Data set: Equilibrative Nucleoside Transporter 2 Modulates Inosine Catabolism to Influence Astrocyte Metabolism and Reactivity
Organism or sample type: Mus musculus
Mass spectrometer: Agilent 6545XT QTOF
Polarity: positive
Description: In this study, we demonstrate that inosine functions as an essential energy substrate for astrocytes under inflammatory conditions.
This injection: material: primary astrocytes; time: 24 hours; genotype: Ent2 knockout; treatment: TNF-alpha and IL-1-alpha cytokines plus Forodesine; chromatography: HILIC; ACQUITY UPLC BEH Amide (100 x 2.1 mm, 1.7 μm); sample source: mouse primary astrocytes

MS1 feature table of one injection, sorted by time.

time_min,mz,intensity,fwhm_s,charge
5.25,87.055,5.8e2,2,-
5.25,337.141,3.0e2,9,-
5.26,461.033,1.5e3,2,-
5.26,234.024,1.1e3,3,-
5.26,194.033,1.1e3,3,-
5.26,634.113,1.0e3,2,-
5.26,656.093,6.2e2,2,-
5.26,672.068,6.1e2,2,-
5.26,98.000,6.0e2,2,-
5.26,694.049,5.0e2,2,-
5.26,269.944,4.7e2,3,-
5.26,314.056,4.4e2,2,-
5.26,784.075,4.2e2,2,-
5.26,253.970,4.1e2,3,-
5.26,174.896,3.5e2,3,-
5.26,148.060,3.3e2,2,-
5.27,564.082,1.1e3,2,-
5.27,783.405,4.1e2,2,-
5.27,427.377,3.6e2,3,-
5.27,102.055,3.3e2,3,-
5.28,250.093,1.3e3,4,-
5.28,548.108,7.1e2,2,-
5.28,298.096,5.6e2,3,-
5.28,170.033,4.3e2,3,-
5.28,359.124,3.0e2,9,-
5.29,196.877,5.7e2,5,-
5.29,212.851,4.6e2,4,-
5.29,463.317,4.2e2,26,-
5.29,180.904,3.7e2,4,-
5.29,345.129,3.1e2,9,-
5.29,128.126,3.1e2,3,-
5.29,107.086,3.0e2,7,-
5.30,127.075,5.1e2,25,-
5.30,339.705,4.2e2,5,-
5.30,153.091,4.2e2,14,-
5.30,125.071,3.5e2,6,-
5.30,176.875,1.3e3,6,-
5.30,144.927,7.3e2,3,-
5.30,137.096,3.6e2,3,-
5.30,94.930,3.4e2,2,-
5.30,123.117,3.3e2,14,-
5.31,109.076,3.3e2,7,-
5.32,362.015,6.5e2,3,-
5.32,346.041,5.9e2,3,-
5.32,172.181,3.9e2,5,-
5.32,142.142,3.7e2,5,-
5.32,100.076,3.3e2,6,-
5.33,324.059,1.4e3,3,-
5.33,112.051,9.7e2,3,-
5.33,447.066,9.5e2,3,-
5.33,81.070,6.7e2,61,-
5.33,183.101,2.9e2,9,-
5.34,424.965,1.4e3,4,-
5.34,282.100,5.7e2,10,-
5.34,462.921,3.6e2,3,-
5.34,318.176,3.4e2,2,-
5.34,337.171,3.4e2,3,-
5.34,111.044,3.0e2,5,-
5.35,97.028,1.5e3,4,-
5.35,697.100,1.1e3,2,-
5.35,446.947,7.7e2,3,-
5.35,430.973,5.9e2,3,-
5.35,735.055,5.7e2,2,-
5.35,357.124,4.7e2,6,-
5.35,182.117,4.0e2,2,-
5.35,757.037,3.7e2,2,-
5.35,157.170,2.8e2,5,-
5.35,122.081,6.7e2,6,-
5.35,393.017,6.5e2,3,-
5.35,719.081,5.2e2,2,-
5.35,167.107,5.2e2,53,-
5.35,484.902,4.6e2,2,-
5.35,199.143,4.2e2,3,-
5.35,468.928,3.9e2,3,-
5.35,195.138,3.6e2,7,-
5.35,165.054,3.1e2,6,-
5.36,99.081,1.3e3,55,-
5.36,109.101,4.7e2,52,-
5.36,75.092,3.7e2,5,-
5.36,103.086,3.6e2,4,-
5.36,107.086,2.7e2,3,-
5.37,147.169,8.5e2,6,-
5.38,116.071,8.1e2,5,-
5.38,155.070,4.4e2,6,-
5.38,59.060,4.0e2,33,-
5.38,158.128,3.3e2,2,-
5.39,139.051,5.0e2,27,-
5.39,77.038,4.9e2,59,-
5.39,104.071,4.3e2,10,-
5.39,122.096,3.1e2,4,-
5.39,125.096,3.0e2,5,-
5.40,103.955,5.1e2,18,-
5.40,427.376,2.6e2,2,-
5.40,294.854,7.4e2,2,-
5.40,399.347,4.3e2,37,-
5.40,109.065,3.8e2,2,-
5.41,174.896,1.1e3,8,-
5.41,142.947,5.0e2,8,-
5.42,158.922,6.9e2,8,-
5.42,256.899,3.3e2,5,-
5.44,280.963,7.3e2,5,-
5.44,416.859,6.7e2,5,-
5.44,120.966,5.9e2,3,-
5.44,302.923,4.7e2,3,-
5.44,454.815,4.7e2,4,-
5.44,80.974,3.4e2,3,-
5.44,196.962,3.3e2,2,-
5.45,116.010,4.4e2,3,-
5.45,400.900,4.9e2,6,-
5.48,465.992,1.4e3,3,-
5.48,450.017,1.0e3,3,-
5.48,348.070,7.0e2,5,-
5.51,200.094,8.3e2,19,-
5.52,324.059,6.0e2,4,-
5.53,139.075,4.8e2,12,-
5.55,276.155,3.8e2,3,-
5.55,155.070,3.1e2,3,-
5.55,283.045,1.5e3,3,-
5.55,305.027,1.2e3,4,-
5.55,321.000,6.6e2,4,-
5.55,113.060,4.7e2,14,-
5.55,424.063,4.4e2,2,-
5.55,446.045,4.2e2,2,-
5.55,137.097,4.2e2,12,-
5.55,198.027,3.9e2,2,-
5.55,342.983,3.5e2,4,-
5.56,99.044,7.5e2,13,-
5.56,115.076,6.5e2,14,-
5.56,101.060,4.0e2,12,-
5.57,201.963,1.2e3,8,-
5.57,217.938,7.5e2,7,-
5.57,532.185,4.9e2,3,-
5.57,182.081,3.8e2,11,-
5.57,299.940,3.8e2,6,-
5.57,195.138,3.3e2,4,-
5.57,122.097,2.8e2,2,-
5.58,277.103,4.4e2,2,-
5.58,124.077,3.8e2,4,-
5.58,183.101,3.3e2,7,-
5.59,123.117,3.1e2,10,-
5.60,185.990,5.4e2,7,-
5.60,127.075,3.9e2,10,-
5.60,149.024,9.0e2,29,-
5.60,130.050,6.8e2,4,-
5.60,91.054,4.4e2,13,-
5.60,79.054,3.9e2,11,-
5.61,84.045,8.1e2,11,-
5.61,109.064,4.6e2,13,-
5.61,125.071,3.2e2,4,-
5.62,138.066,5.2e2,14,-
5.62,152.057,4.8e2,3,-
5.62,251.982,4.0e2,19,-
5.63,121.101,5.0e2,70,-
5.63,153.091,3.8e2,12,-
5.63,152.070,3.6e2,8,-
5.63,250.987,3.6e2,16,-
5.63,82.065,3.5e2,5,-
5.63,130.160,2.9e2,11,-
5.64,109.101,5.6e2,13,-
5.64,346.127,5.1e2,3,-
5.65,223.977,1.0e3,14,-
5.65,294.854,5.1e2,6,-
5.65,202.180,4.2e2,11,-
5.65,139.050,4.1e2,8,-
5.65,142.947,3.9e2,6,-
5.65,155.070,3.4e2,4,-
5.65,141.091,3.0e2,3,-
5.65,174.896,9.4e2,6,-
5.65,201.102,6.6e2,12,-
5.65,196.877,5.2e2,6,-
5.65,78.985,4.1e2,11,-
5.65,109.076,3.7e2,8,-
5.65,212.851,3.6e2,3,-
5.65,158.921,3.6e2,5,-
5.65,100.076,3.5e2,3,-
5.65,124.086,2.7e2,2,-
5.66,110.071,7.7e2,10,-
5.66,132.076,6.0e2,11,-
5.66,399.346,5.3e2,12,-
5.66,169.086,5.0e2,14,-
5.66,180.904,3.8e2,4,-
5.67,291.130,1.1e3,3,-
5.67,86.060,4.6e2,11,-
5.67,225.131,4.5e2,15,-
5.67,278.880,4.4e2,6,-
5.67,129.139,3.3e2,3,-
5.68,748.295,6.4e2,2,-
5.68,167.107,5.4e2,15,-
5.68,121.064,3.7e2,12,-
5.68,228.226,3.7e2,5,-
5.68,112.076,3.3e2,2,-
5.68,427.377,2.9e2,9,-
5.69,750.148,7.9e2,2,-
5.69,766.122,6.4e2,2,-
5.69,59.061,3.9e2,5,-
5.69,104.071,3.3e2,6,-
5.70,58.065,6.2e2,14,-
5.70,405.008,6.0e2,2,-
5.72,158.950,5.4e2,12,-
5.72,102.091,4.8e2,9,-
